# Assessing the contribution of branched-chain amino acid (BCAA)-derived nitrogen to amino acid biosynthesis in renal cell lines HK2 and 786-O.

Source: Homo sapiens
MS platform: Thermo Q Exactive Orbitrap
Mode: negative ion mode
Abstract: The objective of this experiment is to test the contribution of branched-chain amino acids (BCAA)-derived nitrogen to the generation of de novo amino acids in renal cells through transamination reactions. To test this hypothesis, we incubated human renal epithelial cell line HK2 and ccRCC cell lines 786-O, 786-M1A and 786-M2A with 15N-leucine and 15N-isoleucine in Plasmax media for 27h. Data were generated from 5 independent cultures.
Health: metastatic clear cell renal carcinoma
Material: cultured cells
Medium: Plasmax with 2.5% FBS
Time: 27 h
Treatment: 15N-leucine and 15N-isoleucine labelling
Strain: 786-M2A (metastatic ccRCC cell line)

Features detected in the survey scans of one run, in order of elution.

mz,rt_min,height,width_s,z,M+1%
171.041,11.57,6.0e4,11,-,-
298.989,11.57,6.0e4,14,-,-
191.056,11.57,5.2e4,20,-,-
419.203,11.57,5.2e4,11,-,-
258.981,11.59,6.0e5,20,-,-
429.057,11.59,5.5e5,10,1,11
278.981,11.59,4.5e5,15,1,15
293.175,11.59,4.0e5,66,-,-
169.098,11.59,3.1e5,49,-,-
87.008,11.59,1.9e5,5,-,-
349.161,11.59,1.6e5,14,-,-
316.999,11.59,1.2e5,15,-,-
240.143,11.59,1.0e5,72,-,-
113.024,11.59,9.5e4,40,-,-
179.043,11.59,8.2e4,9,-,-
392.565,11.59,7.8e4,6,-,-
265.147,11.59,6.7e4,18,-,-
179.071,11.59,6.6e4,13,-,-
179.031,11.61,1.7e5,15,-,-
396.114,11.61,9.4e4,11,-,-
246.967,11.61,6.3e4,11,-,-
110.975,11.61,5.6e4,18,-,-
133.014,11.63,2.1e5,19,-,-
188.092,11.63,1.9e5,21,-,-
179.081,11.63,9.3e4,9,-,-
121.029,11.65,8.3e5,20,-,-
650.038,11.65,3.2e5,13,1,44
189.076,11.65,1.3e5,16,-,-
294.179,11.65,1.1e5,23,-,-
170.082,11.65,9.4e4,57,-,-
156.066,11.65,8.2e4,72,-,-
628.556,11.65,7.7e4,8,-,-
260.129,11.65,6.8e4,24,-,-
215.092,11.65,6.2e4,21,-,-
244.118,11.65,5.4e4,20,-,-
210.028,11.67,3.1e5,10,-,-
672.019,11.67,1.8e5,10,1,33
411.089,11.67,1.3e5,11,-,-
78.959,11.67,1.2e5,20,-,-
644.021,11.67,8.2e4,10,-,-
639.046,11.67,8.2e4,9,-,-
131.035,11.67,6.7e4,73,-,-
712.039,11.67,6.6e4,6,-,-
710.047,11.67,5.4e4,13,-,-
494.046,11.67,5.1e4,9,-,-
76.970,11.69,3.1e5,13,-,-
238.127,11.69,2.3e5,71,-,-
135.029,11.69,9.3e4,45,-,-
129.092,11.71,6.0e5,26,-,-
273.038,11.71,1.6e5,13,-,-
391.908,11.71,7.8e4,20,-,-
118.927,11.71,6.2e4,29,-,-
311.901,11.71,5.8e4,18,-,-
666.003,11.71,5.3e4,10,-,-
94.964,11.71,5.2e4,40,-,-
103.999,11.73,4.6e5,5,-,-
172.949,11.73,6.6e4,13,-,-
281.150,11.76,1.3e5,71,-,-
94.977,11.76,6.7e4,6,-,-
101.024,11.78,7.1e5,11,-,-
105.936,11.78,6.5e5,6,-,-
174.954,11.78,6.5e5,22,-,-
613.139,11.78,4.9e5,11,1,33
125.900,11.78,2.9e5,17,-,-
310.901,11.78,2.8e5,17,-,-
233.924,11.78,2.6e5,22,1,13
80.917,11.78,2.4e5,14,-,-
117.928,11.78,2.1e5,51,-,-
234.921,11.78,1.9e5,20,-,-
292.891,11.78,1.4e5,22,-,-
140.919,11.78,1.1e5,19,-,-
274.880,11.78,1.0e5,22,-,-
330.861,11.78,7.5e4,15,-,-
94.983,11.78,7.2e4,22,-,-
370.869,11.78,5.6e4,23,-,-
148.991,11.78,5.6e4,6,-,-
95.980,11.80,5.0e5,14,-,-
273.882,11.80,1.8e5,22,-,-
114.934,11.80,1.3e5,26,-,-
314.930,11.80,7.1e4,14,-,-
332.859,11.80,6.9e4,19,-,-
270.888,11.80,5.7e4,15,-,-
272.883,11.82,9.0e5,23,-,-
229.011,11.82,2.9e5,27,-,-
78.919,11.82,2.0e5,54,-,-
222.914,11.82,2.0e5,22,-,-
252.883,11.82,1.8e5,24,-,-
206.949,11.82,9.8e4,17,-,-
113.061,11.82,7.7e4,28,-,-
195.905,11.84,6.2e5,24,-,-
96.977,11.84,3.7e5,38,-,-
162.960,11.84,2.9e5,26,-,-
192.911,11.84,2.2e5,26,-,-
350.860,11.84,1.5e5,19,-,-
400.867,11.84,1.2e5,14,-,-
219.166,11.84,8.9e4,17,-,-
146.966,11.86,4.7e5,14,-,-
294.903,11.86,1.6e5,18,-,-
140.978,11.86,1.0e5,24,-,-
178.815,11.86,9.7e4,18,-,-
